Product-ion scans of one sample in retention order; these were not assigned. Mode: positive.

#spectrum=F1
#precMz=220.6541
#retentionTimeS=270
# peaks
(191.085,1.00); (192.092,0.85); (120.079,0.63); (134.954,0.38); (149.108,0.28); (104.050,0.24); (146.025,0.23); (171.092,0.22)
(130.064,0.22); (109.075,0.22); (128.052,0.20); (177.141,0.20); (130.086,0.19); (170.100,0.19); (160.074,0.18); (218.074,0.18)
(111.089,0.17); (132.079,0.17); (120.000,0.16); (166.075,0.16); (173.095,0.16); (129.100,0.16); (150.060,0.16); (111.044,0.16)
(204.092,0.16); (176.114,0.15); (181.096,0.15); (148.061,0.15)
END

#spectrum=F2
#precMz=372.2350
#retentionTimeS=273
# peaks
(372.238,1.00); (279.198,0.31); (279.699,0.10); (188.071,0.07); (159.092,0.05); (223.158,0.04); (126.102,0.04); (205.097,0.03)
(130.050,0.03); (183.148,0.03); (147.076,0.03); (129.102,0.03); (225.171,0.02); (280.201,0.02); (211.144,0.02); (270.193,0.02)
(116.070,0.02); (342.714,0.02); (130.064,0.02); (167.118,0.02); (120.080,0.02); (112.085,0.01); (363.725,0.01); (140.081,0.01)
(98.059,0.01); (287.218,0.01); (242.199,0.01); (256.194,0.01)
END

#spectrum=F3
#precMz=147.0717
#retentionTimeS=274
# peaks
(103.052,1.00); (131.051,0.30); (117.055,0.24); (128.049,0.21); (129.073,0.20); (144.077,0.18); (143.072,0.16); (113.963,0.14)
(105.068,0.14); (95.048,0.13); (104.908,0.13); (115.054,0.13); (144.046,0.12); (145.076,0.12); (99.012,0.11); (135.924,0.11)
(132.066,0.10); (116.046,0.10); (120.923,0.10); (99.090,0.09); (104.054,0.09); (112.944,0.06); (116.905,0.06)
END

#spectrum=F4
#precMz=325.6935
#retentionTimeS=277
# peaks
(245.128,1.00); (128.106,0.22); (120.080,0.21); (246.132,0.15); (217.110,0.09); (170.061,0.08); (217.133,0.07); (173.081,0.06)
(244.129,0.06); (132.081,0.06); (159.091,0.05); (317.665,0.05); (213.124,0.04); (154.073,0.04); (116.071,0.04); (323.140,0.04)
END

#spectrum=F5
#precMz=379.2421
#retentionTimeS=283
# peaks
(379.245,1.00); (286.206,0.30); (286.707,0.08); (188.070,0.06); (159.092,0.05); (126.102,0.03); (230.165,0.03); (205.097,0.03)
(370.732,0.02); (112.086,0.02); (256.212,0.01); (287.208,0.01); (349.721,0.01); (284.208,0.01); (239.186,0.01); (263.203,0.01)
END

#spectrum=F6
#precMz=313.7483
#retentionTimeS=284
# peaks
(114.090,1.00); (142.085,0.90); (213.160,0.43); (188.176,0.24); (185.165,0.17); (301.260,0.10); (313.751,0.09); (196.133,0.09)
(143.089,0.08); (115.094,0.07); (220.167,0.06); (150.129,0.06); (171.149,0.06); (214.163,0.05); (227.175,0.05)
END

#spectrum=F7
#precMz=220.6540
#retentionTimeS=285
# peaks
(191.084,1.00); (192.092,0.68); (134.957,0.46); (105.069,0.41); (130.064,0.37); (148.100,0.28); (106.074,0.28); (171.082,0.25)
(126.102,0.22); (158.061,0.22); (146.058,0.20); (155.104,0.19); (139.088,0.18); (140.119,0.18); (141.117,0.18); (159.073,0.17)
(172.112,0.17); (174.091,0.17); (181.041,0.17); (107.049,0.17); (117.057,0.17); (165.074,0.16); (201.055,0.16); (97.076,0.15)
(175.112,0.15); (130.097,0.15); (169.140,0.15); (115.068,0.14)
END

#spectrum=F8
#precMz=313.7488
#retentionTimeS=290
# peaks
(142.086,1.00); (114.090,0.81); (213.160,0.46); (188.175,0.31); (185.164,0.20); (171.148,0.14); (313.751,0.13); (301.260,0.12)
(150.129,0.07); (120.080,0.07); (227.177,0.06); (295.177,0.06); (196.133,0.06); (220.168,0.06); (116.069,0.05); (143.090,0.05)
(214.164,0.05); (115.092,0.05); (129.101,0.05)
END

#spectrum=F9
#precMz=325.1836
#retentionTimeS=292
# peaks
(114.090,1.00); (171.149,0.39); (142.086,0.34); (230.197,0.15); (213.169,0.14); (199.144,0.10); (245.128,0.09); (185.165,0.08)
(115.093,0.08); (131.128,0.07); (120.080,0.07); (312.228,0.06); (188.175,0.05)
END

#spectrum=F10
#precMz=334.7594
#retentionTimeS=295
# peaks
(114.090,1.00); (142.086,0.83); (213.161,0.44); (326.245,0.38); (185.165,0.37); (230.197,0.16); (334.763,0.14); (327.248,0.07)
(115.094,0.06); (143.089,0.06); (214.164,0.05); (131.128,0.05); (100.074,0.04)
END

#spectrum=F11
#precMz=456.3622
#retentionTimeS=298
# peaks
(360.192,1.00); (263.139,0.88); (169.134,0.55); (197.128,0.54); (361.195,0.19); (126.054,0.17); (98.059,0.16); (264.142,0.13)
(170.137,0.05); (195.114,0.05); (198.131,0.05); (456.366,0.04)
END

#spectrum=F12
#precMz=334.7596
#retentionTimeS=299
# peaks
(114.090,1.00); (142.086,0.89); (213.161,0.51); (326.245,0.48); (185.165,0.44); (334.763,0.19); (230.198,0.17); (327.248,0.09)
(143.089,0.07); (214.164,0.06); (131.128,0.06); (115.094,0.06); (100.075,0.05); (186.168,0.05)
END

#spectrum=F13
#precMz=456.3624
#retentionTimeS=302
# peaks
(360.192,1.00); (263.139,0.88); (169.134,0.64); (197.129,0.56); (229.154,0.26); (361.195,0.19); (98.059,0.19); (126.054,0.17)
(264.143,0.15); (116.070,0.07); (120.080,0.07); (170.138,0.06); (198.130,0.06); (129.101,0.05); (102.053,0.05); (195.114,0.05)
(110.069,0.04); (201.123,0.04)
END

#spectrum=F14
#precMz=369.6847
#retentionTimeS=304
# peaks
(230.114,1.00); (155.081,0.46); (116.069,0.46); (213.087,0.39); (120.080,0.38); (337.223,0.36); (183.149,0.30); (133.060,0.26)
(365.218,0.24); (217.133,0.17); (252.134,0.15); (245.128,0.13); (334.765,0.12); (240.170,0.12); (231.118,0.11); (127.086,0.09)
(188.144,0.09); (302.149,0.09); (173.128,0.08); (213.049,0.08); (212.103,0.07); (366.221,0.06); (343.280,0.06); (229.153,0.06)
(284.138,0.06); (121.083,0.05); (186.108,0.05); (132.101,0.05)
END

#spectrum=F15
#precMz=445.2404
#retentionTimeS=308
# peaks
(232.133,1.00); (250.144,0.75); (215.107,0.74); (268.154,0.41); (159.044,0.35); (443.202,0.31); (233.118,0.27); (425.191,0.20)
(149.059,0.18); (176.070,0.17); (233.135,0.16); (133.064,0.16); (407.181,0.16); (251.147,0.13); (176.059,0.13); (216.110,0.11)
(408.169,0.10); (190.086,0.10); (390.155,0.10); (158.045,0.10); (197.096,0.09); (162.055,0.09); (274.071,0.08); (140.034,0.08)
(269.158,0.07); (177.055,0.06); (426.194,0.06); (116.069,0.06)
END

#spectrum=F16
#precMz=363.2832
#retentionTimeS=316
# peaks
(142.086,1.00); (316.166,0.92); (326.245,0.81); (213.159,0.79); (114.090,0.79); (188.175,0.45); (363.287,0.38); (185.165,0.38)
(116.070,0.32); (120.080,0.21); (230.045,0.18); (345.144,0.18); (327.247,0.17); (317.169,0.15); (166.086,0.14); (197.092,0.14)
(249.086,0.13); (289.156,0.13); (249.123,0.12); (203.080,0.10); (214.162,0.09); (187.087,0.09); (130.066,0.08); (270.162,0.07)
(143.089,0.07); (204.087,0.07); (220.168,0.07); (227.176,0.07)
END

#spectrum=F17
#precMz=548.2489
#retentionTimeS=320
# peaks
(326.207,1.00); (229.155,0.40); (200.139,0.16); (228.134,0.06)
END

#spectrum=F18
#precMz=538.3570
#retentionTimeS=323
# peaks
(215.139,1.00); (211.143,0.24); (326.207,0.22); (425.275,0.21); (183.149,0.21); (229.154,0.18); (215.103,0.16); (116.070,0.13)
(328.222,0.13); (187.107,0.12); (200.140,0.09); (538.360,0.08); (230.114,0.06); (216.143,0.06); (169.133,0.06); (195.113,0.05)
(98.059,0.05); (126.054,0.05); (120.080,0.05); (316.187,0.04); (212.146,0.04)
END

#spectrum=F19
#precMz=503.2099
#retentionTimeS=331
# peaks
(229.097,1.00); (184.076,0.50); (230.100,0.13); (183.092,0.11); (130.065,0.09); (188.070,0.07); (503.213,0.05); (283.144,0.05)
(185.080,0.05)
END

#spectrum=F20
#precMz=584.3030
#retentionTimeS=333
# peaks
(244.129,1.00); (229.154,0.14); (116.070,0.14); (360.192,0.14); (147.076,0.13); (245.132,0.13); (215.140,0.11); (256.166,0.08)
(584.307,0.07); (227.102,0.06); (512.287,0.06); (365.217,0.04)
END

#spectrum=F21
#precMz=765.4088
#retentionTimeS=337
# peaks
(555.314,1.00); (556.316,0.27); (229.155,0.21); (409.245,0.14); (308.197,0.13); (248.124,0.13); (458.263,0.08); (308.161,0.06)
(530.298,0.06); (211.144,0.06); (183.150,0.05); (557.319,0.05); (147.076,0.05); (537.301,0.05); (195.113,0.05); (126.054,0.05)
(155.081,0.04)
END

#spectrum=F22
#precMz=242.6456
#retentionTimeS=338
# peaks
(120.080,1.00); (105.068,0.45); (154.074,0.38); (98.060,0.34); (172.112,0.31); (155.081,0.26); (147.090,0.19); (113.070,0.18)
(95.084,0.17); (123.005,0.17); (95.057,0.15); (97.031,0.14); (232.029,0.14); (130.060,0.14); (166.995,0.14); (111.988,0.13)
(153.140,0.13); (199.126,0.13); (131.048,0.13); (138.089,0.13); (126.129,0.12); (163.054,0.12); (165.113,0.12); (127.086,0.12)
(150.126,0.12); (125.070,0.12); (118.088,0.11); (133.015,0.11)
END

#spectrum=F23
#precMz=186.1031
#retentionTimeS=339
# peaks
(100.074,1.00); (128.069,0.95); (110.059,0.76); (111.043,0.56); (97.968,0.18); (115.054,0.18); (144.112,0.13); (100.931,0.11)
(146.083,0.10); (116.067,0.08); (141.057,0.08); (111.059,0.07); (183.089,0.07); (101.077,0.06); (129.071,0.06); (117.055,0.06)
(114.051,0.06); (126.964,0.06); (98.058,0.06); (143.070,0.06); (109.051,0.06); (126.059,0.06); (103.053,0.05); (114.089,0.05)
(116.968,0.05); (144.045,0.05); (154.076,0.05); (99.043,0.05)
END

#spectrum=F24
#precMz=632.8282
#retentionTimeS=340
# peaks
(229.154,1.00); (360.191,0.44); (217.134,0.42); (244.129,0.41); (326.207,0.27); (256.130,0.25); (263.138,0.23); (245.129,0.22)
(375.200,0.18); (170.082,0.17); (147.077,0.17); (155.081,0.16); (188.091,0.16); (116.070,0.15); (355.127,0.15); (211.143,0.14)
(120.079,0.13); (361.193,0.12); (183.149,0.12); (370.144,0.11); (230.158,0.11); (128.070,0.11); (265.156,0.10); (337.223,0.10)
(403.198,0.08); (110.069,0.08); (245.095,0.07); (273.090,0.07)
END

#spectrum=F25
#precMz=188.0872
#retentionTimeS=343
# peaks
(100.074,1.00); (128.070,0.95); (110.059,0.74); (111.043,0.44); (170.081,0.09); (98.058,0.09); (129.073,0.07); (111.063,0.05)
(146.081,0.05); (101.077,0.05)
END

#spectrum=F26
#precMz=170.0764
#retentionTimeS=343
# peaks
(100.075,1.00); (110.059,0.68); (111.043,0.57); (128.069,0.39); (99.066,0.11); (98.059,0.08); (101.077,0.07); (132.042,0.06)
(103.055,0.05); (115.055,0.04)
END

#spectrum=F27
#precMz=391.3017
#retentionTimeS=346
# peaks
(142.085,1.00); (326.244,0.77); (114.090,0.65); (213.160,0.39); (185.164,0.35); (120.080,0.26); (343.281,0.25); (391.305,0.24)
(116.069,0.24); (327.246,0.18); (149.023,0.14); (285.227,0.14); (227.175,0.12); (340.258,0.11); (378.731,0.11); (233.165,0.10)
(214.165,0.10); (144.044,0.09); (230.196,0.09); (229.156,0.08); (255.170,0.07); (372.066,0.07); (344.285,0.07); (261.158,0.06)
(130.048,0.06); (148.061,0.05); (166.086,0.05); (130.063,0.05)
END

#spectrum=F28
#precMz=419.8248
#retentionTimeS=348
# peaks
(250.144,1.00); (232.133,0.54); (407.181,0.33); (215.107,0.24); (326.244,0.19); (408.165,0.15); (233.117,0.12); (390.155,0.11)
(274.071,0.06); (176.056,0.06); (159.044,0.05); (372.144,0.05); (149.059,0.04); (188.175,0.04); (158.045,0.04)
END

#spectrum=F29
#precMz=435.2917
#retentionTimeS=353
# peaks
(435.295,1.00); (413.277,0.85); (143.117,0.67); (171.113,0.59); (413.778,0.43); (213.159,0.26); (275.171,0.21); (320.237,0.20)
(270.181,0.20); (388.256,0.20); (258.145,0.19); (312.228,0.18); (257.162,0.15); (185.164,0.15); (414.279,0.11); (129.101,0.10)
(147.112,0.09); (116.070,0.08); (242.150,0.07); (383.266,0.06); (355.270,0.06); (171.148,0.05); (144.120,0.05); (326.207,0.05)
(320.739,0.05); (229.155,0.05); (172.116,0.04); (326.242,0.04)
END

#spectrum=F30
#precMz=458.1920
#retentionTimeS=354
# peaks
(229.154,1.00); (116.069,0.31); (129.101,0.24); (202.054,0.15); (183.149,0.12); (147.112,0.11); (130.085,0.09); (301.212,0.08)
(213.122,0.08); (120.079,0.07); (263.137,0.07); (199.090,0.07); (144.043,0.06); (110.069,0.06); (130.049,0.06); (423.321,0.06)
(441.338,0.06); (98.060,0.06); (130.065,0.06); (215.117,0.06); (154.047,0.05); (244.128,0.05); (132.100,0.05); (197.129,0.05)
(118.085,0.05); (454.198,0.05); (170.060,0.05); (225.163,0.04)
END

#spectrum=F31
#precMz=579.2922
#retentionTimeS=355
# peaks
(326.207,1.00); (229.154,0.37); (302.150,0.21); (327.211,0.15); (116.069,0.15); (254.149,0.10); (303.154,0.10); (226.155,0.08)
(211.143,0.05); (351.200,0.05); (435.797,0.05); (577.302,0.04); (576.267,0.04)
END

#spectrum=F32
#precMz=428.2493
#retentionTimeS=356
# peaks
(263.139,1.00); (397.244,0.72); (360.191,0.71); (298.177,0.68); (297.187,0.54); (425.192,0.30); (296.196,0.29); (197.128,0.28)
(199.107,0.27); (297.688,0.20); (398.247,0.20); (171.113,0.19); (250.144,0.19); (369.249,0.16); (395.266,0.16); (264.142,0.16)
(361.195,0.14); (169.134,0.14); (345.712,0.10); (428.254,0.10); (426.196,0.10); (116.070,0.10); (280.167,0.09); (299.180,0.08)
(232.134,0.08); (326.242,0.06); (199.144,0.06); (379.233,0.06)
END

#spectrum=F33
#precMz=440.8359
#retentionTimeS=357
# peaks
(326.244,1.00); (213.160,0.39); (185.165,0.25); (327.247,0.19); (142.086,0.17); (116.070,0.12); (114.090,0.10); (439.328,0.09)
(439.243,0.09); (334.763,0.08); (388.719,0.07); (230.197,0.07); (440.840,0.05); (214.162,0.04)
END

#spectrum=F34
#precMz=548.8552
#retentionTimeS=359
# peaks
(548.859,1.00); (229.155,0.28); (388.255,0.14); (116.070,0.13); (299.171,0.12); (312.191,0.10); (185.127,0.08); (275.171,0.08)
(326.208,0.07); (211.144,0.06); (398.239,0.06); (258.144,0.05); (147.114,0.05); (370.245,0.05); (487.321,0.05); (183.149,0.05)
(239.176,0.04); (257.161,0.04); (353.219,0.04); (215.140,0.04); (230.158,0.04); (242.148,0.04); (285.155,0.04); (492.818,0.04)
(312.228,0.04); (129.102,0.04); (480.279,0.04); (389.258,0.03)
END

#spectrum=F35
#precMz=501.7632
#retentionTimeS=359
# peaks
(116.070,1.00); (457.175,0.45); (229.154,0.16); (184.075,0.12); (147.076,0.10); (487.188,0.10); (444.185,0.10); (458.180,0.09)
(430.166,0.08); (344.127,0.08); (215.139,0.07); (213.122,0.07); (485.289,0.07); (501.769,0.06); (183.092,0.06); (486.153,0.05)
(469.177,0.05); (275.150,0.05); (263.139,0.05); (117.073,0.05); (445.188,0.05); (488.185,0.04); (102.053,0.04); (134.074,0.04)
(459.185,0.04); (211.144,0.04); (440.150,0.04)
END

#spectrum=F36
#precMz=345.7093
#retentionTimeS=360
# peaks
(130.063,1.00); (183.059,0.73); (120.080,0.61); (215.084,0.42); (183.090,0.37); (118.065,0.27); (289.155,0.26); (169.076,0.22)
(146.059,0.20); (207.165,0.20); (158.094,0.19); (116.071,0.18); (201.048,0.18); (234.124,0.18); (110.070,0.17); (158.060,0.17)
(216.081,0.17); (188.116,0.17); (166.034,0.16); (98.058,0.16); (158.041,0.16); (165.102,0.16); (132.102,0.16); (192.038,0.16)
(229.155,0.16); (320.130,0.15); (276.144,0.15); (247.075,0.14)
END

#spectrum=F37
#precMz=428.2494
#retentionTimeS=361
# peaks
(263.139,1.00); (297.187,0.68); (360.191,0.66); (397.245,0.54); (298.177,0.46); (296.196,0.25); (297.688,0.23); (197.128,0.20)
(199.108,0.19); (264.142,0.16); (345.713,0.14); (361.195,0.14); (398.248,0.14); (395.266,0.14); (171.113,0.12); (369.250,0.10)
(428.252,0.10); (169.134,0.09); (299.180,0.08); (280.166,0.07); (229.154,0.06); (425.190,0.06); (116.069,0.06); (395.228,0.05)
(379.234,0.05); (250.143,0.05); (346.214,0.04)
END

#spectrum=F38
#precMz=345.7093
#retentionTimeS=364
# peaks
(183.059,1.00); (215.080,0.51); (342.161,0.48); (120.080,0.37); (213.125,0.35); (343.163,0.35); (130.063,0.32); (184.074,0.30)
(188.072,0.30); (144.043,0.30); (216.084,0.30); (169.096,0.29); (343.283,0.26); (325.122,0.25); (116.070,0.22); (156.081,0.21)
(330.122,0.21); (110.095,0.20); (236.129,0.20); (194.119,0.19); (269.156,0.18); (266.168,0.18); (306.118,0.18); (321.104,0.18)
(166.088,0.18); (186.054,0.18); (229.028,0.17); (296.143,0.17)
END

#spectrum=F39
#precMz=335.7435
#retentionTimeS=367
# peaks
(171.149,1.00); (147.112,0.81); (260.197,0.77); (185.165,0.56); (213.160,0.54); (130.086,0.41); (199.144,0.38); (129.101,0.32)
(130.064,0.30); (172.152,0.14); (312.229,0.10); (261.201,0.10); (186.167,0.07); (148.115,0.07); (214.161,0.07); (130.104,0.06)
(242.184,0.06); (131.068,0.06); (259.144,0.05); (216.014,0.04); (200.147,0.04)
END

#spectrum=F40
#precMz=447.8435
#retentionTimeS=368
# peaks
(326.243,1.00); (116.069,0.53); (213.160,0.41); (185.166,0.25); (327.248,0.25); (142.087,0.19); (229.156,0.16); (114.090,0.11)
(341.766,0.10); (311.668,0.10); (166.087,0.08); (120.080,0.07); (447.846,0.07); (439.327,0.06); (245.163,0.06); (244.129,0.06)
(425.716,0.06); (144.100,0.06); (328.250,0.06); (440.335,0.05); (184.075,0.05); (263.138,0.05); (323.142,0.05); (130.064,0.05)
(352.182,0.05); (440.712,0.04); (445.218,0.04); (217.135,0.04)
END

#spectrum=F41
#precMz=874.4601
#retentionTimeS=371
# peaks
(874.460,1.00); (549.266,0.95); (408.187,0.76); (275.150,0.56); (134.071,0.56); (600.350,0.55); (521.271,0.53); (326.209,0.52)
(211.145,0.38); (759.396,0.36); (247.156,0.35); (402.213,0.29); (229.153,0.26); (601.352,0.25); (485.286,0.24); (550.270,0.22)
(183.149,0.21); (116.069,0.20); (234.123,0.20); (374.217,0.19); (206.128,0.19); (441.296,0.18); (261.134,0.17); (455.313,0.17)
(439.290,0.13); (403.216,0.13); (381.178,0.12); (486.294,0.12)
END

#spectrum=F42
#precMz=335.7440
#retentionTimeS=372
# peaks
(171.149,1.00); (260.197,0.81); (147.112,0.70); (185.164,0.64); (213.160,0.62); (199.144,0.32); (129.102,0.32); (130.085,0.29)
(261.199,0.14); (312.228,0.14); (172.153,0.12); (242.187,0.09); (186.169,0.09); (144.043,0.07); (143.153,0.06); (200.146,0.06)
(130.104,0.06); (114.090,0.05); (148.115,0.05); (335.744,0.05); (179.965,0.05); (120.079,0.05); (116.070,0.05); (214.164,0.05)
(157.064,0.04)
END

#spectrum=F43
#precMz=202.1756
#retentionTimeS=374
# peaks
(142.157,1.00); (173.060,0.50); (115.053,0.38); (117.055,0.32); (143.162,0.22); (174.061,0.22); (187.034,0.22); (127.054,0.22)
(165.068,0.21); (100.942,0.20); (117.069,0.19); (117.934,0.19); (189.068,0.19); (190.075,0.19); (162.973,0.17); (144.050,0.17)
(142.048,0.17); (101.037,0.16); (105.031,0.15); (130.065,0.15); (154.067,0.15); (131.049,0.14); (158.082,0.14); (199.035,0.14)
(124.968,0.14); (115.037,0.13); (106.990,0.13); (145.064,0.13)
END

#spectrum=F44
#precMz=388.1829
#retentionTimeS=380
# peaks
(184.076,1.00); (229.097,0.52); (130.064,0.37); (183.092,0.27); (136.974,0.24); (156.081,0.15); (185.079,0.15); (116.070,0.09)
(230.100,0.07); (188.072,0.07); (146.060,0.06); (149.022,0.05); (214.989,0.05); (168.080,0.05); (154.984,0.05); (114.090,0.04)
END

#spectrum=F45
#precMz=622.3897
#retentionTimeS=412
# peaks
(120.079,1.00); (233.165,0.48); (229.156,0.35); (622.391,0.33); (147.111,0.27); (492.820,0.25); (116.069,0.24); (186.087,0.24)
(261.160,0.23); (492.318,0.23); (129.103,0.22); (258.144,0.20); (147.076,0.18); (388.258,0.16); (213.126,0.15); (257.159,0.15)
(187.089,0.14); (299.172,0.14); (549.392,0.13); (389.258,0.12); (275.173,0.11); (121.082,0.11); (185.166,0.11); (326.208,0.11)
(188.091,0.11); (250.142,0.11); (395.130,0.11); (230.113,0.10)
END

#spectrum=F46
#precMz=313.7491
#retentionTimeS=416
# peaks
(167.061,1.00); (185.070,0.19); (140.048,0.11); (195.055,0.11); (213.066,0.10); (268.108,0.08); (168.062,0.08); (114.091,0.07)
(136.974,0.06); (186.074,0.05); (213.107,0.05)
END

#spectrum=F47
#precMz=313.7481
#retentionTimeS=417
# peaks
(167.060,1.00); (268.107,0.45); (213.067,0.43); (195.055,0.33); (185.070,0.19); (269.109,0.17); (296.103,0.17); (142.084,0.15)
(136.972,0.15); (250.098,0.15); (252.112,0.14); (266.125,0.12); (140.995,0.11); (311.111,0.11); (312.128,0.11); (147.114,0.10)
(247.055,0.09); (214.072,0.09); (243.052,0.09); (133.059,0.09); (310.180,0.09); (311.186,0.09); (110.095,0.08); (297.114,0.08)
(215.075,0.08); (240.990,0.08); (311.141,0.08); (158.067,0.07)
END

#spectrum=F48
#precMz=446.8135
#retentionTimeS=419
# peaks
(225.091,1.00); (267.138,0.74); (326.243,0.54); (213.158,0.27); (224.084,0.26); (207.081,0.26); (439.327,0.25); (196.133,0.24)
(142.086,0.20); (185.165,0.19); (268.142,0.18); (313.755,0.14); (226.093,0.14); (114.090,0.13); (147.043,0.10); (229.152,0.10)
(144.045,0.10); (116.070,0.08); (327.243,0.07); (440.332,0.06); (188.175,0.05); (107.048,0.05); (105.069,0.05); (115.053,0.05)
(197.135,0.04); (314.254,0.04); (400.169,0.04)
END

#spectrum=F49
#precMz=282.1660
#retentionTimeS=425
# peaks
(192.093,1.00); (220.088,0.83); (191.086,0.60); (203.085,0.35); (193.096,0.22); (202.076,0.19); (221.091,0.17); (205.100,0.15)
(204.091,0.13); (235.111,0.11); (219.080,0.09); (115.053,0.08); (190.077,0.08); (105.033,0.07); (142.040,0.06); (165.068,0.05)
(155.059,0.05); (178.078,0.05); (206.104,0.04)
END

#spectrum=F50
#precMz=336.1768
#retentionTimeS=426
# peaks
(155.041,1.00); (214.060,0.50); (327.146,0.43); (179.963,0.42); (134.955,0.40); (232.071,0.39); (101.950,0.39); (260.198,0.37)
(116.068,0.34); (178.932,0.33); (322.163,0.33); (242.057,0.32); (114.088,0.32); (185.168,0.30); (147.113,0.26); (171.149,0.25)
(128.069,0.22); (250.173,0.21); (142.086,0.20); (105.031,0.19); (309.136,0.19); (197.974,0.19); (145.939,0.18); (261.111,0.18)
(120.081,0.18); (157.058,0.18); (333.713,0.17); (125.053,0.16)
END

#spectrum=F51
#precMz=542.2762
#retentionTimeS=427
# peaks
(116.070,1.00); (136.075,0.39); (183.149,0.24); (528.281,0.22); (437.214,0.21); (155.080,0.17); (337.222,0.17); (284.160,0.15)
(485.737,0.14); (213.087,0.13); (229.155,0.11); (365.217,0.11); (312.158,0.11); (486.237,0.11); (120.080,0.11); (542.282,0.10)
(217.133,0.08); (261.112,0.08); (420.217,0.08); (475.218,0.08); (528.783,0.08); (429.732,0.07); (529.288,0.07); (437.713,0.06)
(187.109,0.06); (486.737,0.06); (420.722,0.05); (326.208,0.05)
END

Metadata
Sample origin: Photorhabdus or Xenorhabdus
Acquired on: impact
Preparation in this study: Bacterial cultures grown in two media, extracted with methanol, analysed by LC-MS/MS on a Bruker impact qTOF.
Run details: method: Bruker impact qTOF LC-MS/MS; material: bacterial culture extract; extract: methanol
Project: PhotoXeno Thai screen
